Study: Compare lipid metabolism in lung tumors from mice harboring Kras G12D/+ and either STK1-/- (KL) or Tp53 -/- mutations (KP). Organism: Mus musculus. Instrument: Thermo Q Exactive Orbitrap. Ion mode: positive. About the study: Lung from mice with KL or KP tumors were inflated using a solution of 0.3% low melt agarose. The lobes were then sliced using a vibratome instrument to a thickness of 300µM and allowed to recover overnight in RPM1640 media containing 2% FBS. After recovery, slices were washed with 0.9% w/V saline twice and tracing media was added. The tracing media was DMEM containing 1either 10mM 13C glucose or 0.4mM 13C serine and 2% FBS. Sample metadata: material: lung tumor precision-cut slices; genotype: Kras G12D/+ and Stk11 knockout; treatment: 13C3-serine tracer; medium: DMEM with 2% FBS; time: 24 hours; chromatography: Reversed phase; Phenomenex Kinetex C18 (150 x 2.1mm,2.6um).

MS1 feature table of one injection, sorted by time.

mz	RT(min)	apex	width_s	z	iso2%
809.561	11.25	5.2e5	10	-	-
935.824	11.25	4.8e5	6	-	-
1432.037	11.26	1.4e6	6	1	-
603.292	11.26	9.4e5	4	-	-
857.571	11.26	6.9e5	13	-	-
1207.800	11.27	1.3e6	5	1	45
1615.078	11.27	9.6e5	4	1	-
1503.062	11.27	9.4e5	10	-	-
827.662	11.27	8.3e5	5	1	-
587.539	11.27	5.9e5	6	1	-
852.553	11.28	3.6e6	5	1	-
928.832	11.28	2.9e6	64	-	-
675.589	11.28	2.8e6	4	1	-
1750.121	11.28	2.1e6	5	1	68
583.323	11.28	1.8e6	5	-	-
822.563	11.28	1.7e6	7	-	-
734.568	11.28	1.5e6	6	-	-
1791.146	11.28	1.4e6	5	1	63
1662.101	11.28	1.2e6	10	1	-
1457.040	11.28	9.8e5	3	-	-
1591.077	11.28	8.7e5	5	-	-
672.540	11.28	6.5e5	8	-	-
925.515	11.28	5.9e5	5	-	-
513.537	11.28	5.5e5	4	-	-
620.565	11.29	5.2e6	5	1	10
899.779	11.29	3.4e6	28	1	-
1183.800	11.29	2.1e6	4	1	39
750.504	11.29	1.6e6	6	1	-
833.572	11.29	7.3e5	10	-	-
1767.147	11.29	6.3e5	3	-	-
903.819	11.29	6.0e5	5	-	-
625.422	11.29	5.4e5	3	-	-
1507.055	11.29	5.2e5	4	-	-
1665.106	11.29	4.9e5	4	-	-
828.553	11.29	5.4e6	5	1	-
809.605	11.29	3.5e6	5	1	13
1504.066	11.29	8.9e5	9	-	-
970.784	11.29	8.5e5	20	-	-
1527.063	11.29	7.2e5	5	1	-
1593.085	11.29	5.8e5	6	-	-
783.570	11.29	4.7e5	14	-	-
781.544	11.30	3.0e6	4	-	-
1458.052	11.30	1.5e6	7	-	-
932.844	11.30	1.2e6	19	-	-
800.519	11.30	1.1e6	5	1	-
823.566	11.30	1.0e6	6	-	-
1650.084	11.30	5.2e5	4	-	-
695.607	11.30	5.2e5	5	-	-
736.510	11.30	5.0e5	15	-	-
686.476	11.31	1.7e6	5	1	-
727.575	11.31	1.6e6	5	-	-
649.400	11.31	1.4e6	4	1	-
813.976	11.31	7.6e5	3	2	-
698.665	11.31	6.9e5	12	-	-
847.828	11.31	5.4e5	9	-	-
766.538	11.32	2.8e6	12	1	-
765.537	11.32	2.8e6	12	-	-
775.574	11.32	1.2e6	3	-	-
520.508	11.32	1.1e6	5	1	-
565.518	11.32	9.8e5	5	1	-
1482.052	11.32	8.0e5	7	1	-
1617.092	11.32	7.7e5	10	-	-
884.606	11.32	6.1e5	4	-	-
512.197	11.32	5.9e5	6	-	-
845.529	11.32	5.7e5	4	-	-
1723.098	11.32	5.6e5	6	1	70
1710.106	11.32	5.3e5	3	-	-
844.613	11.33	2.4e6	5	1	18
1459.055	11.33	1.6e6	6	-	-
1554.080	11.33	1.2e6	6	1	-
714.505	11.33	1.1e6	5	1	-
1422.053	11.33	1.1e6	5	-	-
760.201	11.33	8.6e5	5	1	49
887.004	11.33	7.7e5	5	-	-
1686.103	11.33	6.2e5	9	-	-
770.532	11.33	5.8e5	9	-	-
538.519	11.33	5.7e5	6	-	-
776.521	11.34	1.8e6	6	-	-
1434.052	11.34	1.5e6	8	1	-
786.506	11.34	5.3e5	6	-	-
890.816	11.34	4.8e5	26	-	-
662.511	11.35	2.9e6	6	1	-
742.537	11.35	2.4e6	15	1	-
837.573	11.35	1.8e6	4	1	-
873.620	11.35	1.5e6	4	1	-
1026.693	11.35	1.4e6	5	1	46
636.496	11.35	1.2e6	5	-	-
822.529	11.35	6.9e5	5	-	-
1679.131	11.35	5.8e5	7	-	-
802.557	11.35	4.8e5	6	-	-
736.490	11.36	4.3e6	5	-	-
1508.066	11.36	2.2e6	4	1	-
1553.079	11.36	1.4e6	5	-	-
820.549	11.36	1.2e6	5	1	-
856.593	11.36	1.1e6	5	1	-
1423.055	11.36	1.0e6	5	-	-
657.234	11.36	9.5e5	6	-	-
1574.086	11.36	8.7e5	4	1	-
1061.808	11.36	8.4e5	4	-	-
1618.098	11.36	7.8e5	7	1	-
